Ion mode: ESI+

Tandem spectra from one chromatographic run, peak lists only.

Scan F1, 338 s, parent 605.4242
120.0734/4
173.0926/4
179.0939/4
191.1741/4
196.0552/8
203.1808/4
209.0824/5
263.2578/3
277.1352/4
304.1280/5
305.1209/3
305.2330/5
306.2679/3
307.2872/5
321.2320/6
322.2272/4
329.0804/3
329.1700/3
367.1517/4
373.2265/4
374.2013/3
497.1436/5
543.3663/3
565.1177/3
590.9914/3
603.6429/2
605.4227/100

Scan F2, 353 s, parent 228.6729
99.9793/57
120.9754/36
125.9828/30
158.0249/50
159.0318/48
193.1263/100
200.0534/43
207.1387/30
227.1506/48

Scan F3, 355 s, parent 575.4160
89.0602/3
99.0820/1
107.9655/1
119.0842/1
129.0734/2
134.0904/1
153.0945/1
159.1132/2
162.0240/1
165.0684/1
180.0746/1
193.0794/3
283.2090/1
376.2626/1
393.2175/2
395.3731/2
396.3696/3
413.3805/16
414.3816/6
415.3806/2
446.1480/1
453.2775/2
457.3299/2
479.4047/1
489.3752/1
503.3855/2
504.7286/1
575.4161/100

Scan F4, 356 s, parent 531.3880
104.0716/4
106.0731/4
123.0103/4
123.0791/7
134.0944/6
166.9559/3
183.0358/3
206.0339/4
213.1523/3
244.8118/6
328.2203/2
355.0045/3
468.0133/3
483.3477/2
531.3889/100

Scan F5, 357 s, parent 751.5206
89.0649/2
133.0855/1
167.0765/2
177.1085/1
209.1157/2
228.8668/1
230.0045/2
254.0440/2
280.0964/2
297.0685/2
299.2480/1
304.1447/1
311.9116/1
353.2010/1
369.9791/2
422.3739/1
457.3534/2
461.2072/1
501.3918/1
506.7171/1
546.1233/1
633.4299/1
706.0293/1
716.3662/2
747.5722/2
748.6905/2
749.0425/2
751.5181/100

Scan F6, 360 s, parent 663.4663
123.0497/2
148.0696/2
149.0855/1
155.1461/2
173.0042/1
178.0979/2
191.0038/1
193.0309/1
205.1977/2
207.0864/2
213.0111/1
260.1228/2
286.1975/1
305.1165/2
307.1653/3
318.0495/2
318.1805/1
320.1415/1
354.0437/1
359.1367/1
362.1340/2
365.1415/2
377.1564/1
474.3577/1
513.1988/2
543.1319/2
659.4553/1
663.4675/100

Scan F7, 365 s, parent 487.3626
107.0846/4
111.1138/7
113.0603/6
119.0836/3
121.1033/6
140.0364/3
144.9975/4
145.0175/7
160.0681/5
175.1497/4
217.1745/7
233.0290/7
287.8051/3
295.1402/3
355.2024/2
405.2745/6
445.3903/6
448.3590/4
473.3436/3
485.3618/7
487.3624/100

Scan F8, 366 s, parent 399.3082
81.0681/8
141.9941/5
245.7767/7
275.0630/7
275.9074/6
369.8461/8
381.2290/5
397.2530/7
399.3106/100

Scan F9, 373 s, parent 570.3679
86.1041/1
89.0596/5
93.0711/1
101.0981/2
133.0811/2
144.0769/3
166.0890/4
177.1129/3
188.1057/4
199.0936/1
210.1162/2
232.1263/5
330.3047/1
333.1833/2
349.1751/1
391.1808/1
417.2371/2
461.2675/2
529.6992/2
542.8348/3
546.4299/2
547.3901/2
548.3580/3
552.9609/1
563.2327/1
567.3605/2
567.8616/2
570.3671/100

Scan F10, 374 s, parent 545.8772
86.9801/18
89.0602/52
116.0766/21
133.0872/100
135.0919/19
144.0748/62
166.0882/80
177.1103/30
187.9055/19
188.1031/21
189.0336/25
193.1524/21
210.1163/44
232.1361/26
243.1525/46
303.1043/23
306.9766/19
330.2339/37
333.1960/28
377.2175/21
389.2403/23
428.3716/21
444.3104/23
487.3571/21
505.3429/30
523.2709/28
523.8299/20
537.5712/21

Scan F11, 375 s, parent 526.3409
80.0557/1
83.0863/1
87.0467/1
89.0584/4
102.0692/1
133.0846/2
144.0797/2
155.0989/1
166.0907/3
177.1129/2
188.1044/2
210.1168/1
221.1376/1
330.2452/1
333.1888/1
523.3329/2
523.8372/1
524.3392/1
526.3409/100

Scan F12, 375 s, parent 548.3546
89.0598/6
92.9448/3
137.9670/3
164.0686/3
177.0892/3
177.1110/6
187.1496/3
188.0973/3
193.0954/3
199.0970/4
211.1247/6
246.9044/3
259.0665/3
291.1682/4
307.2562/4
504.3336/4
505.3400/4
505.7736/4
521.7944/4
522.2460/4
525.2836/3
525.9428/4
527.3293/6
534.3122/5
536.9871/5
545.3985/16
545.8536/4
548.3550/100

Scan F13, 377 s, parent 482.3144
89.0595/3
133.0859/2
144.0765/1
166.0912/2
177.1115/1
188.1030/2
210.1158/1
221.1414/1
289.1648/1
333.1891/1
460.7990/1
471.3259/1
479.3086/1
479.8098/1
480.3056/1
482.3138/100

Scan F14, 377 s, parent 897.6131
89.0597/1
893.6547/3
894.6605/1
894.6951/1
895.6596/1
897.6133/100

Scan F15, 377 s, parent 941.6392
89.0741/1
90.0635/1
133.0809/4
161.1191/1
178.1127/1
187.1073/1
307.2627/4
319.0418/2
424.2550/2
429.1710/1
436.2129/3
460.3055/2
460.7728/1
463.2508/1
518.7566/1
525.8995/3
542.3625/1
549.2736/1
770.4237/1
788.5780/1
895.9673/1
899.6232/2
920.6412/1
930.1744/1
937.6781/4
938.1282/1
938.6741/2
941.6396/100

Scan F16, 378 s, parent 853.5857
89.0589/2
177.1111/1
808.0002/3
809.0118/1
832.6147/1
833.6093/1
849.6431/3
850.6382/1
851.6415/1
853.5856/100

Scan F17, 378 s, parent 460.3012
89.0464/1
89.0611/2
95.0858/1
122.0629/1
124.0782/1
133.0851/2
143.0880/1
147.0845/1
166.0867/1
177.1118/2
188.1051/1
195.0975/1
210.1103/2
217.1022/1
225.0617/1
232.9526/1
235.0926/1
333.1854/1
339.0693/1
351.2103/1
369.3512/1
377.2186/2
414.2889/1
457.2856/1
457.3581/2
458.2966/1
458.3589/2
460.3013/100

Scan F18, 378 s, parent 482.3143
88.9560/4
89.0576/13
133.0840/16
135.1731/3
158.0649/10
160.1039/5
166.0949/8
191.1097/7
215.1836/8
279.1037/5
289.1619/4
296.2574/6
340.3177/5
347.1320/4
391.1953/4
398.3415/6
403.1829/4
409.1705/3
425.0886/3
437.2639/7
453.7752/9
479.3023/8
480.3638/7
482.3130/100

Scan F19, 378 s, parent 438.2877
80.0506/2
89.0610/4
90.0617/2
97.1001/1
102.0675/2
127.0801/2
133.0836/4
139.0743/1
144.0887/1
155.1001/2
166.0855/1
168.1077/1
177.1123/1
196.0847/1
207.0603/1
210.1286/2
213.1317/1
215.0610/1
218.1043/1
257.2156/1
265.1650/1
291.1808/1
295.1105/1
377.2209/1
405.3646/1
413.2493/1
435.7874/1
438.2888/100

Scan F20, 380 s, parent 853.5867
89.0628/1
133.0855/1
135.1044/1
176.0932/1
177.1124/1
222.1419/1
253.1877/1
267.1815/1
307.2600/1
311.0018/1
357.9461/1
419.2134/1
460.2723/1
543.9584/1
590.3024/1
639.4417/1
675.9780/1
747.5070/1
748.9382/1
806.2468/1
808.0018/3
809.5608/1
810.0425/1
849.6372/2
850.0314/1
850.6417/1
851.6450/1
853.5847/100

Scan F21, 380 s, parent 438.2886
133.0840/7
149.1330/5
165.0596/6
177.1135/5
203.1867/6
278.0929/3
303.1169/4
374.9232/2
376.9136/4
394.2115/2
411.7900/7
411.9601/3
413.2623/3
435.7776/9
438.2883/100

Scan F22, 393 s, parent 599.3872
83.0857/2
133.0872/5
134.0851/1
166.0866/3
166.1041/1
167.0317/2
176.9564/1
188.1007/3
189.1134/2
193.0784/1
216.1057/2
219.1152/1
232.1332/2
271.2066/2
283.1811/2
289.1637/1
305.1594/2
333.1888/4
337.2043/6
337.2451/2
359.2367/2
471.3256/2
479.1078/2
545.4759/2
556.4756/2
578.8226/2
597.2150/1
599.3889/100

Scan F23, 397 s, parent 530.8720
83.0591/19
87.0451/16
89.0611/38
96.0574/23
107.0682/20
133.0886/35
144.0771/100
145.0148/22
146.0946/24
147.1143/25
164.1064/29
166.0897/62
177.1066/24
188.1002/34
210.1231/44
231.0217/21
271.2103/29
287.1416/23
289.1607/19
293.7202/17
303.2178/27
333.1949/16
376.2091/19
404.2847/17
427.2927/19
437.2216/22
503.3072/17
529.2565/26

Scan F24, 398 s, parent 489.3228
83.0972/1
87.0494/1
89.0589/8
90.0646/2
97.0993/2
102.0682/4
111.0737/2
111.1181/1
124.0795/3
133.0839/10
146.0932/1
155.0988/2
166.0904/5
175.1324/1
177.1095/2
181.0369/1
188.1093/2
190.1021/1
217.1070/1
223.1412/1
373.2775/1
386.2592/1
432.8521/1
473.4565/2
478.2173/1
480.2266/1
486.3159/1
489.3218/100

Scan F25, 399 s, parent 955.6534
87.0432/1
89.0496/1
127.0423/1
133.0856/1
219.1256/1
489.3166/1
489.8123/1
495.3079/1
728.4605/1
867.6026/1
951.6518/1
951.6965/2
952.6428/1
952.7056/1
955.6538/100

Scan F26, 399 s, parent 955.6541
140.1341/1
143.0277/1
146.9765/1
155.0687/1
271.1465/1
327.2001/1
341.2797/1
343.3136/1
357.0860/1
419.2095/1
467.3059/1
489.3094/1
494.2655/1
514.8380/1
839.5504/1
894.5381/1
912.6525/1
934.6724/1
940.4722/1
951.6503/2
951.7010/3
952.5312/1
952.6340/1
952.6970/2
953.7010/1
955.6551/100

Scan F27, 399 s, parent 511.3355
87.0425/4
111.1193/6
125.0596/3
133.0839/4
148.1175/4
180.1814/6
232.1178/3
248.0441/6
249.0658/4
283.1741/3
285.2936/6
315.7282/4
321.1344/5
327.2641/3
336.1453/2
347.1867/5
369.1827/3
377.2168/5
382.3600/6
385.3179/3
386.2600/4
447.1407/3
500.7372/5
504.6054/4
509.2280/2
509.3215/4
511.3348/100

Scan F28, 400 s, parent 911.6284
89.0598/1
177.1042/1
178.1163/1
255.2691/1
303.1406/1
804.7980/1
907.6642/3
908.6731/1
909.4904/1
909.6926/1
911.6281/100

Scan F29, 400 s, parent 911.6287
89.0619/1
133.0872/1
890.6687/1
907.6786/4
908.6790/1
911.6286/100

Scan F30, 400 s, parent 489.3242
89.0637/6
90.0573/2
124.0827/2
133.0932/2
144.0894/3
155.9646/2
163.0253/2
199.1046/2
205.0203/1
219.0257/2
219.1295/2
222.1406/2
239.1753/2
243.1259/3
258.0992/1
281.0986/2
283.1758/1
347.1388/1
443.2939/2
467.3146/3
475.2949/1
475.5536/2
486.3152/2
486.3665/2
486.8315/2
487.3343/2
487.3690/2
489.3231/100

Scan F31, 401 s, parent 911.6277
127.1384/1
133.0854/1
155.0692/1
171.0623/1
180.1102/1
183.0938/1
221.1384/1
255.2615/1
269.1308/1
276.2709/1
279.2194/1
309.1880/1
342.2594/1
376.2013/1
381.1222/1
479.2468/1
691.2937/1
823.5522/1
846.4335/1
855.5058/1
867.5912/2
868.6023/1
891.6467/1
899.8973/1
907.6631/2
908.6721/1
909.3604/1
911.6276/100

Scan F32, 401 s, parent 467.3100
80.0539/2
85.1015/2
89.0561/3
93.0704/2
111.1171/1
133.0859/1
144.0775/1
145.0991/2
153.0621/2
156.1828/1
177.0505/2
177.1115/3
178.0197/2
191.1151/2
193.0623/2
209.8063/1
214.1391/1
221.1269/1
233.1802/1
283.1628/2
289.3615/2
327.1077/1
331.1658/2
353.2652/1
428.3655/1
443.3103/1
452.2339/1
467.3095/100

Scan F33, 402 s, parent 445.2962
89.0565/4
107.0722/4
109.0620/4
117.0929/6
131.0755/3
144.0754/6
147.0556/6
183.1353/4
203.0270/5
207.0518/4
208.0561/4
211.0456/2
251.0783/3
285.2237/4
301.9359/3
313.2733/3
367.3090/2
369.1882/2
377.2188/4
427.2742/4
429.4445/3
435.6722/3
445.2957/100

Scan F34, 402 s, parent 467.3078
82.9441/4
85.1029/3
95.0870/6
115.0736/5
133.0860/10
150.0854/4
159.0850/4
190.9668/3
194.0740/5
209.0864/3
213.0345/3
233.0650/3
252.1993/5
265.1625/3
313.2200/6
320.1492/6
328.3084/5
358.3129/3
411.3306/3
419.2286/4
450.3629/4
465.2128/3
467.3110/100

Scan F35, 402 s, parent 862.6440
87.0424/7
89.0589/40
90.0671/10
133.0847/25
161.1158/10
165.0573/7
211.2061/9
221.1371/7
283.1760/12
299.2948/7
300.2995/12
343.3322/12
353.2103/11
387.3466/8
399.2558/8
402.7520/9
493.4037/7
541.2092/7
626.5026/8
652.1466/10
801.5858/7
809.5649/9
822.0308/7
825.8685/8
845.6232/33
846.6255/21
860.8838/8
862.6479/100

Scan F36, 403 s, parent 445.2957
133.1007/10
144.0674/9
157.9622/5
177.1055/6
207.0584/7
216.1424/10
230.1363/10
288.1542/6
409.3514/8
431.3332/7
445.2956/100

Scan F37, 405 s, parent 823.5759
133.0527/1
140.0699/1
177.1011/1
223.1488/1
403.2458/1
442.2859/1
671.5230/1
709.4288/1
727.8452/1
735.5114/3
737.5906/1
772.0245/1
780.1116/1
781.3743/1
785.4895/1
802.6225/1
805.1013/1
810.7196/1
819.6275/1
820.6246/1
821.4937/1
821.5505/1
822.0101/1
823.5765/100

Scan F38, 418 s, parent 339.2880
85.0985/8
92.9478/10
101.0586/12
142.9998/10
152.9817/8
164.0803/8
165.1624/10
166.9964/6
174.9920/9
188.9977/11
201.0208/11
251.1232/5
337.0690/9
337.1078/32
337.1992/8
339.2867/100

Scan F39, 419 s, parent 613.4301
85.0634/2
119.0475/2
123.0420/4
137.0582/2
139.0372/2
163.0676/2
183.0641/2
187.0870/2
221.1546/2
237.1043/2
245.1178/1
264.0273/3
301.0569/1
308.0407/1
310.2881/2
327.2270/3
331.1685/5
341.1771/2
403.1949/2
547.0588/1
557.3152/1
561.9966/2
593.3657/2
598.4823/2
603.0286/2
611.4196/1
611.8952/2
613.4308/100

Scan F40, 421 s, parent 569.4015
119.0843/8
137.0568/7
151.1496/10
185.9614/6
208.8687/5
209.0197/4
213.0914/7
216.0195/10
219.0288/8
220.9103/7
225.0665/4
225.2146/5
265.1364/4
279.2459/7
299.0107/3
313.3088/7
326.1597/7
361.0692/10
380.0443/10
430.2553/6
498.3398/8
510.0760/6
532.0193/3
567.3774/3
569.4042/100

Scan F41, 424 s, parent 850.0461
95.0091/4
173.9949/5
175.9848/5
185.9524/7
208.9665/4
210.9178/4
212.9223/5
228.9128/6
232.9255/7
246.9190/10
247.9161/4
254.9720/5
259.9425/5
265.1510/5
333.1681/4
349.9713/5
351.2144/5
359.9401/5
397.1418/5
431.9643/5
452.9464/5
523.9122/6
546.2870/5
675.9819/29
694.0144/5
808.0020/100
808.9632/9
809.0036/10

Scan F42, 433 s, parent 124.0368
97.0214/52
124.0375/100

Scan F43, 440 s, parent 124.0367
97.0284/39
112.0353/40
124.0373/100

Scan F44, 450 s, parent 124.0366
98.0089/15
124.0357/100

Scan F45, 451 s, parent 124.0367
79.0005/47
98.0078/26
119.0137/36
124.0366/100

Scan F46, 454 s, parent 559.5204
122.8611/7
123.0423/5
123.0926/7
149.1363/7
165.0514/6
179.1089/6
237.1048/6
253.1389/5
254.1328/6
261.0048/5
279.1229/5
279.2424/5
291.0867/8
314.1094/7
333.2485/5
386.2204/6
401.2678/5
477.0675/3
499.7185/5
520.6894/6
547.8784/6
557.2902/8
557.3899/6
557.5526/4
559.5226/100

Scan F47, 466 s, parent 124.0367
83.0580/18
84.0405/19
124.0370/100

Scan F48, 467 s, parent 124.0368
79.0567/25
83.0594/20
105.0649/11
106.0292/16
119.9491/22
124.0337/100

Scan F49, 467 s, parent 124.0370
88.0028/33
124.0350/100

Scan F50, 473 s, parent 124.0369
123.0900/23
123.9034/9
124.0320/7
124.0670/9
124.0871/100
124.1058/23

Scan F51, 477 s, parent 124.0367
123.0785/4
124.0359/20
124.0865/100
